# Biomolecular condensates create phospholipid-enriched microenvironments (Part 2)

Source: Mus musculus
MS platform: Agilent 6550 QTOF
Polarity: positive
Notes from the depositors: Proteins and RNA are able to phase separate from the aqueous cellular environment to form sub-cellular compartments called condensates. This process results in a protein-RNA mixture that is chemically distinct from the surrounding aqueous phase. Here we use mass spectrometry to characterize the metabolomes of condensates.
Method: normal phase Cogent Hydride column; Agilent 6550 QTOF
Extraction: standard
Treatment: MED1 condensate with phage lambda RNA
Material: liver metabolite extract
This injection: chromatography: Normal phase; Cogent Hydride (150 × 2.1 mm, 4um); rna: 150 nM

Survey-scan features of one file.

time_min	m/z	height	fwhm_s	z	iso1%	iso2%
1.12	1159.6	1.9e4	5	-	-	-
1.12	411.3	1.9e4	43	-	-	-
1.12	298.2	1.9e4	41	-	-	-
1.12	444.4	1.6e4	17	-	-	-
1.12	358.3	1.3e4	10	-	-	-
1.12	363.2	1.1e4	10	-	-	-
1.14	370.3	3.2e4	42	-	-	-
1.14	383.3	2.9e4	42	-	-	-
1.14	274.2	2.8e4	41	-	-	-
1.14	831.5	2.4e4	6	1	54	-
1.14	197.2	2.4e4	42	-	-	-
1.14	395.4	1.9e4	19	-	-	-
1.14	356.3	1.7e4	43	-	-	-
1.14	359.3	1.5e4	11	-	-	-
1.14	482.5	1.1e4	14	-	-	-
1.14	404.3	1.1e4	28	-	-	-
1.14	177.1	9.9e3	13	-	-	-
1.14	363.3	9.1e3	9	-	-	-
1.14	412.4	9.1e3	13	-	-	-
1.15	286.2	3.8e4	14	-	-	-
1.15	239.2	3.8e4	41	-	-	-
1.15	358.3	3.8e4	38	1	28	-
1.15	260.2	3.7e4	41	1	22	-
1.15	272.2	3.5e4	13	-	-	-
1.15	259.2	3.3e4	40	-	-	-
1.15	361.3	3.1e4	10	-	-	-
1.15	216.2	3.0e4	41	-	-	-
1.15	400.3	2.7e4	42	-	-	-
1.15	295.2	2.5e4	19	-	-	-
1.15	304.2	2.1e4	26	-	-	-
1.15	256.2	1.9e4	9	-	-	-
1.15	279.2	1.9e4	14	-	-	-
1.15	311.2	1.8e4	41	-	-	-
1.15	314.2	1.8e4	42	-	-	-
1.15	412.4	1.8e4	26	-	-	-
1.15	372.2	1.5e4	41	-	-	-
1.15	216.1	1.5e4	42	-	-	-
1.15	441.4	1.5e4	8	-	-	-
1.15	467.4	1.5e4	15	-	-	-
1.15	244.2	1.5e4	42	-	-	-
1.15	258.2	1.4e4	43	-	-	-
1.15	348.2	1.3e4	11	-	-	-
1.15	309.2	1.2e4	42	-	-	-
1.15	819.5	1.2e4	5	-	-	-
1.15	483.4	1.0e4	11	-	-	-
1.15	235.2	1.0e4	9	-	-	-
1.15	155.1	1.0e4	41	-	-	-
1.15	333.2	9.9e3	23	-	-	-
1.15	186.1	9.2e3	12	-	-	-
1.15	224.1	8.5e3	19	-	-	-
1.15	101.1	8.2e3	14	-	-	-
1.17	388.3	3.9e4	5	1	33	-
1.17	402.3	3.1e4	13	-	-	-
1.17	288.2	2.9e4	38	-	-	-
1.17	339.3	2.9e4	28	-	-	-
1.17	239.2	2.9e4	39	-	-	-
1.17	413.4	2.1e4	23	-	-	-
1.17	202.1	2.1e4	13	-	-	-
1.17	801.5	2.1e4	7	-	-	-
1.17	836.5	1.7e4	7	-	-	-
1.17	312.3	1.6e4	42	-	-	-
1.17	409.4	1.4e4	42	-	-	-
1.17	209.1	1.4e4	43	-	-	-
1.17	384.3	1.3e4	45	-	-	-
1.17	272.3	1.3e4	12	-	-	-
1.17	306.2	1.1e4	22	-	-	-
1.17	91.1	1.0e4	25	-	-	-
1.17	496.5	8.5e3	11	-	-	-
1.17	113.1	8.1e3	8	-	-	-
1.19	211.1	3.6e4	41	-	-	-
1.19	225.1	3.2e4	41	-	-	-
1.19	251.2	2.5e4	15	-	-	-
1.19	281.2	2.2e4	26	-	-	-
1.19	425.4	2.0e4	41	-	-	-
1.19	165.1	1.7e4	41	-	-	-
1.19	290.2	1.2e4	37	-	-	-
1.19	838.6	1.2e4	5	-	-	-
1.19	424.4	1.1e4	13	-	-	-
1.19	451.5	1.0e4	22	-	-	-
1.19	523.5	9.5e3	22	-	-	-
1.19	469.4	8.8e3	10	-	-	-
1.19	451.4	8.3e3	24	-	-	-
1.20	243.2	3.5e4	14	-	-	-
1.20	386.3	3.3e4	17	1	28	-
1.20	223.2	3.3e4	11	-	-	-
1.20	287.2	3.3e4	41	-	-	-
1.20	183.1	3.0e4	41	-	-	-
1.20	215.1	3.0e4	41	-	-	-
1.20	345.1	3.0e4	14	-	-	-
1.20	197.1	2.9e4	41	-	-	-
1.20	97.1	2.7e4	41	-	-	-
1.20	232.2	2.7e4	41	-	-	-
1.20	111.0	2.6e4	42	-	-	-
1.20	211.2	2.6e4	41	-	-	-
1.20	199.1	2.5e4	41	-	-	-
1.20	169.1	2.5e4	41	-	-	-
1.20	281.2	2.5e4	34	-	-	-
1.20	398.4	2.5e4	42	-	-	-
1.20	109.1	2.4e4	9	-	-	-
1.20	267.2	2.4e4	42	-	-	-
1.20	399.3	2.3e4	4	-	-	-
1.20	241.1	1.9e4	41	-	-	-
1.20	155.1	1.8e4	42	-	-	-
1.20	111.1	1.7e4	42	-	-	-
1.20	426.4	1.7e4	15	-	-	-
1.20	335.2	1.6e4	23	-	-	-
1.20	151.1	1.5e4	7	-	-	-
1.20	237.2	1.5e4	42	-	-	-
1.20	228.2	1.5e4	40	-	-	-
1.20	362.3	1.4e4	16	-	-	-
1.20	274.2	1.4e4	43	-	-	-
1.20	456.4	1.4e4	42	-	-	-
1.20	218.1	1.3e4	42	-	-	-
1.20	260.2	1.3e4	42	-	-	-
1.20	277.2	1.3e4	24	-	-	-
1.20	455.4	1.2e4	30	-	-	-
1.20	179.1	1.2e4	33	-	-	-
1.20	188.1	1.1e4	26	-	-	-
1.20	345.3	1.0e4	4	-	-	-
1.20	153.1	9.8e3	29	-	-	-
1.20	127.1	9.8e3	28	-	-	-
1.20	486.4	9.0e3	13	-	-	-
1.20	417.3	8.9e3	5	-	-	-
1.20	261.2	8.7e3	4	-	-	-
1.20	382.4	8.3e3	10	-	-	-
1.20	254.2	8.1e3	15	-	-	-
1.22	353.3	3.7e4	26	1	31	-
1.22	302.2	3.6e4	26	-	-	-
1.22	356.3	3.4e4	42	-	-	-
1.22	318.2	3.1e4	37	-	-	-
1.22	230.2	3.0e4	34	-	-	-
1.22	816.4	3.0e4	7	1	42	-
1.22	244.2	3.0e4	42	-	-	-
1.22	137.1	2.6e4	4	-	-	-
1.22	845.3	2.5e4	7	1	46	-
1.22	270.3	2.4e4	13	-	-	-
1.22	185.1	2.4e4	41	-	-	-
1.22	439.4	2.1e4	41	-	-	-
1.22	367.4	2.1e4	9	-	-	-
1.22	750.3	2.0e4	7	-	-	-
1.22	428.4	2.0e4	14	-	-	-
1.22	265.2	1.9e4	5	-	-	-
1.22	792.4	1.8e4	6	-	-	-
1.22	999.6	1.8e4	5	-	-	-
1.22	121.1	1.8e4	42	-	-	-
1.22	295.3	1.7e4	13	-	-	-
1.22	119.1	1.7e4	42	-	-	-
1.22	141.1	1.4e4	38	-	-	-
1.22	323.3	1.4e4	17	-	-	-
1.22	440.4	1.3e4	14	-	-	-
1.22	292.2	1.2e4	23	-	-	-
1.22	275.2	1.2e4	38	-	-	-
1.22	135.1	1.0e4	7	-	-	-
1.22	249.2	9.7e3	13	-	-	-
1.22	157.1	9.5e3	8	-	-	-
1.22	240.2	8.9e3	20	-	-	-
1.24	538.3	3.7e4	6	1	32	-
1.24	522.3	1.2e4	5	-	-	-
1.24	383.0	1.1e4	12	-	-	-
1.27	700.6	3.4e4	7	-	-	-
1.27	658.5	2.6e4	8	1	42	-
1.27	901.3	2.3e4	6	-	-	-
1.27	672.5	2.1e4	9	1	48	-
1.27	711.3	1.5e4	6	-	-	-
1.27	773.6	7.8e3	5	-	-	-
1.28	219.2	2.3e4	10	-	-	-
1.28	746.6	1.6e4	8	1	59	-
1.28	31.4	1.1e4	4	-	-	-
1.30	1337.1	1.5e4	4	-	-	-
1.30	1325.9	1.5e4	4	-	-	-
1.30	1201.4	7.0e3	4	-	-	-
1.30	644.5	6.5e3	4	-	-	-
1.32	586.4	2.0e4	7	1	46	-
1.32	607.4	1.4e4	5	-	-	-
1.32	634.5	1.2e4	7	-	-	-
1.32	679.4	9.4e3	4	-	-	-
1.32	636.6	9.2e3	6	-	-	-
1.32	627.3	9.1e3	4	-	-	-
1.33	708.5	3.6e4	8	1	53	-
1.33	930.4	2.3e4	9	1	50	-
1.33	337.3	1.8e4	48	-	-	-
1.33	419.3	1.6e4	6	-	-	-
1.33	569.4	1.3e4	4	-	-	-
1.33	447.3	9.3e3	5	-	-	-
1.35	353.3	3.4e4	5	-	-	-
1.35	583.4	3.3e4	6	-	-	-
1.35	923.3	3.1e4	9	1	52	-
1.35	171.1	3.1e4	5	-	-	-
1.35	1152.4	1.8e4	9	1	59	-
1.35	457.3	1.8e4	4	-	-	-
1.35	744.6	1.5e4	8	-	-	-
1.35	429.4	1.5e4	4	-	-	-
1.35	610.5	1.4e4	7	1	51	-
1.35	695.4	1.4e4	10	-	-	-
1.35	363.3	1.3e4	4	-	-	-
1.35	604.5	8.4e3	5	-	-	-
1.37	279.2	3.2e4	4	-	-	-
1.37	381.3	3.0e4	8	-	-	-
1.37	263.2	2.7e4	10	-	-	-
1.37	91.1	2.7e4	4	-	-	-
1.37	205.1	2.6e4	4	-	-	-
1.37	367.3	2.6e4	5	-	-	-
1.37	281.2	2.5e4	11	-	-	-
1.37	309.2	2.0e4	5	-	-	-
1.37	414.4	1.9e4	4	-	-	-
1.37	314.2	1.8e4	4	-	-	-
1.37	316.2	1.8e4	4	-	-	-
1.37	369.3	1.8e4	4	-	-	-
1.37	239.2	1.6e4	4	-	-	-
1.37	309.3	1.6e4	5	-	-	-
1.37	423.4	1.4e4	4	-	-	-
1.37	385.3	1.3e4	6	-	-	-
1.37	472.3	1.3e4	4	-	-	-
1.37	442.4	1.3e4	4	-	-	-
1.37	427.4	1.2e4	6	-	-	-
1.37	456.4	1.1e4	4	-	-	-
1.37	119.1	1.0e4	4	-	-	-
1.37	465.4	1.0e4	11	-	-	-
1.37	335.3	9.5e3	11	-	-	-
1.37	349.3	9.1e3	4	-	-	-
1.39	325.2	3.9e4	6	-	-	-
1.39	383.3	2.7e4	65	-	-	-
1.39	149.1	2.4e4	7	-	-	-
1.39	397.3	2.3e4	24	-	-	-
1.39	221.1	1.9e4	4	-	-	-
1.39	408.3	1.8e4	4	-	-	-
1.39	251.2	1.7e4	15	-	-	-
1.39	351.2	1.5e4	4	-	-	-
1.39	365.3	1.4e4	4	-	-	-
1.40	684.6	2.2e4	6	-	-	-
1.42	427.2	2.6e4	10	1	46	-
1.43	398.2	3.6e4	7	-	-	-
1.43	337.3	3.0e4	9	-	-	-
1.43	728.6	2.2e4	7	-	-	-
1.45	193.2	3.3e4	7	-	-	-
1.45	323.3	3.0e4	6	-	-	-
1.45	309.2	2.7e4	15	-	-	-
1.45	256.2	2.5e4	8	-	-	-
1.45	272.2	2.5e4	9	-	-	-
1.45	321.3	2.2e4	16	-	-	-
1.47	337.3	3.5e4	15	-	-	-
1.47	242.2	2.7e4	13	-	-	-
1.47	109.1	2.6e4	10	-	-	-
1.47	312.3	2.3e4	19	-	-	-
1.47	255.1	2.2e4	12	-	-	-
1.47	424.3	2.2e4	6	-	-	-
1.47	673.7	2.1e4	4	-	-	-
1.47	1000.8	1.8e4	4	-	-	-
1.48	316.2	1.9e4	11	-	-	-
1.48	123.1	1.8e4	22	-	-	-
1.48	319.2	1.5e4	10	-	-	-
1.50	473.3	3.3e4	12	1	49	-
1.50	317.2	3.0e4	6	-	-	-
1.50	263.2	2.9e4	14	-	-	-
1.50	364.3	2.1e4	6	-	-	-
1.50	378.3	2.0e4	8	-	-	-
1.50	319.3	1.9e4	13	-	-	-
1.50	329.2	1.8e4	14	-	-	-
1.50	370.3	1.8e4	4	-	-	-
1.50	326.3	1.7e4	10	-	-	-
1.50	119.1	1.6e4	13	-	-	-
1.50	260.2	1.5e4	10	-	-	-
1.50	249.2	1.3e4	8	-	-	-
1.50	385.3	1.2e4	4	-	-	-
1.50	326.2	1.2e4	6	-	-	-
1.52	342.3	3.5e4	7	-	-	-
1.52	348.3	3.3e4	6	-	-	-
1.52	121.1	3.1e4	6	-	-	-
1.52	253.2	3.1e4	18	-	-	-
1.52	409.3	3.1e4	7	-	-	-
1.52	332.3	3.0e4	5	-	-	-
1.52	279.2	2.8e4	12	-	-	-
1.52	522.3	2.7e4	4	-	-	-
1.52	457.3	2.2e4	14	-	-	-
1.52	274.2	2.2e4	14	-	-	-
1.52	524.5	2.2e4	5	-	-	-
1.52	367.3	2.1e4	5	-	-	-
1.52	428.4	1.7e4	4	-	-	-
1.52	436.3	1.6e4	4	-	-	-
1.52	281.1	1.5e4	4	-	-	-
1.52	425.2	1.4e4	4	-	-	-
1.52	333.2	1.3e4	12	-	-	-
1.52	107.1	1.3e4	11	-	-	-
1.53	314.3	3.3e4	8	-	-	-
1.53	191.2	3.1e4	7	-	-	-
1.53	272.2	3.0e4	10	-	-	-
1.53	315.3	3.0e4	9	-	-	-
1.53	225.1	2.9e4	7	-	-	-
1.53	109.1	2.9e4	5	-	-	-
1.53	153.1	2.2e4	14	-	-	-
1.53	411.4	2.1e4	12	-	-	-
1.53	324.3	2.0e4	4	-	-	-
1.53	398.4	1.9e4	12	-	-	-
1.53	318.2	1.8e4	13	-	-	-
1.53	265.2	1.8e4	10	-	-	-
1.53	216.2	1.8e4	7	-	-	-
1.53	409.4	1.7e4	10	-	-	-
1.53	171.1	1.5e4	12	-	-	-
1.53	139.1	1.5e4	13	-	-	-
1.53	221.2	1.5e4	12	-	-	-
1.53	426.4	1.4e4	11	-	-	-
1.53	426.4	1.4e4	11	-	-	-
1.53	304.2	1.2e4	10	-	-	-
1.53	149.1	1.2e4	10	-	-	-
1.55	303.2	3.9e4	8	1	34	-
1.55	239.2	3.8e4	8	-	-	-
1.55	433.3	3.3e4	7	-	-	-
1.55	356.3	2.9e4	13	-	-	-
1.55	431.3	2.7e4	7	-	-	-
1.55	238.2	2.5e4	5	-	-	-
1.55	414.3	2.3e4	9	-	-	-
1.55	392.3	2.3e4	5	-	-	-
1.55	428.4	2.2e4	9	-	-	-
1.55	384.3	2.1e4	13	-	-	-
1.55	295.2	2.1e4	18	-	-	-
1.55	121.1	1.9e4	14	-	-	-
1.55	320.2	1.8e4	11	-	-	-
1.55	135.1	1.8e4	11	-	-	-
1.55	111.0	1.7e4	13	-	-	-
1.55	309.3	1.6e4	12	-	-	-
1.55	151.1	1.5e4	12	-	-	-
1.55	237.2	1.5e4	13	-	-	-
1.55	207.1	1.5e4	13	-	-	-
1.55	382.3	1.4e4	12	-	-	-
1.55	429.3	1.4e4	13	-	-	-
1.55	91.1	1.3e4	8	-	-	-
1.55	323.3	1.2e4	11	-	-	-
1.55	365.3	1.2e4	10	-	-	-
1.55	125.1	1.2e4	6	-	-	-
1.55	165.1	1.1e4	10	-	-	-
1.55	943.4	9.3e3	7	-	-	-
1.57	429.4	3.8e4	6	1	45	-
1.57	369.3	3.5e4	9	-	-	-
1.57	97.1	3.2e4	19	-	-	-
1.57	211.1	3.2e4	15	-	-	-
1.57	328.3	3.2e4	12	-	-	-
1.57	223.2	3.1e4	12	-	-	-
1.57	343.3	3.1e4	12	-	-	-
1.57	400.3	2.9e4	8	-	-	-
1.57	384.3	2.9e4	11	-	-	-
1.57	301.2	2.8e4	13	-	-	-
1.57	253.2	2.8e4	13	-	-	-
1.57	237.2	2.6e4	9	-	-	-
1.57	290.2	2.6e4	6	-	-	-
1.57	258.2	2.6e4	7	-	-	-
1.57	408.4	2.6e4	7	-	-	-
1.57	246.2	2.6e4	12	-	-	-
1.57	167.1	2.5e4	14	-	-	-
1.57	257.2	2.5e4	13	-	-	-
1.57	360.3	2.5e4	13	-	-	-
1.57	199.1	2.5e4	12	-	-	-
1.57	251.2	2.4e4	7	-	-	-
1.57	137.1	2.3e4	15	-	-	-
1.57	400.3	2.2e4	13	-	-	-
1.57	302.2	2.1e4	9	-	-	-
1.57	367.3	2.0e4	22	-	-	-
1.57	411.3	2.0e4	14	-	-	-
1.57	111.1	2.0e4	13	-	-	-
1.57	287.2	2.0e4	13	-	-	-
1.57	155.1	1.8e4	14	-	-	-
1.57	199.2	1.8e4	12	-	-	-
1.57	414.4	1.7e4	12	-	-	-
1.57	197.2	1.7e4	13	-	-	-
1.57	335.2	1.7e4	13	-	-	-
1.57	273.2	1.6e4	12	-	-	-
1.57	139.1	1.6e4	14	-	-	-
1.57	274.2	1.6e4	12	-	-	-
1.57	318.2	1.6e4	12	-	-	-
1.57	295.3	1.6e4	13	-	-	-
1.57	302.2	1.6e4	11	-	-	-
1.57	367.4	1.5e4	15	-	-	-
1.57	122.1	1.5e4	13	-	-	-
1.57	270.2	1.5e4	11	-	-	-
1.57	145.1	1.5e4	13	-	-	-
1.57	183.1	1.4e4	11	-	-	-
1.57	343.2	1.4e4	12	-	-	-
1.57	121.0	1.4e4	15	-	-	-
1.57	99.0	1.4e4	8	-	-	-
1.57	171.1	1.2e4	9	-	-	-
1.57	185.2	1.1e4	12	-	-	-
1.57	101.1	1.1e4	8	-	-	-
1.57	442.4	1.1e4	7	-	-	-
1.58	276.2	3.6e4	13	-	-	-
1.58	95.1	3.3e4	21	-	-	-
1.58	329.3	3.3e4	11	-	-	-
1.58	181.1	3.2e4	10	-	-	-
1.58	308.2	2.9e4	11	-	-	-
1.58	243.2	2.9e4	8	-	-	-
1.58	109.1	2.8e4	9	-	-	-
1.58	225.2	2.6e4	14	-	-	-
1.58	301.3	2.6e4	4	-	-	-
1.58	351.2	2.5e4	19	-	-	-
1.58	344.3	2.5e4	13	-	-	-
1.58	332.2	2.5e4	11	-	-	-
1.58	383.4	2.5e4	56	-	-	-
1.58	169.1	2.4e4	14	-	-	-
1.58	287.2	2.3e4	13	-	-	-
1.58	267.2	2.3e4	14	-	-	-
1.58	197.1	2.3e4	14	-	-	-
1.58	215.1	2.2e4	13	-	-	-
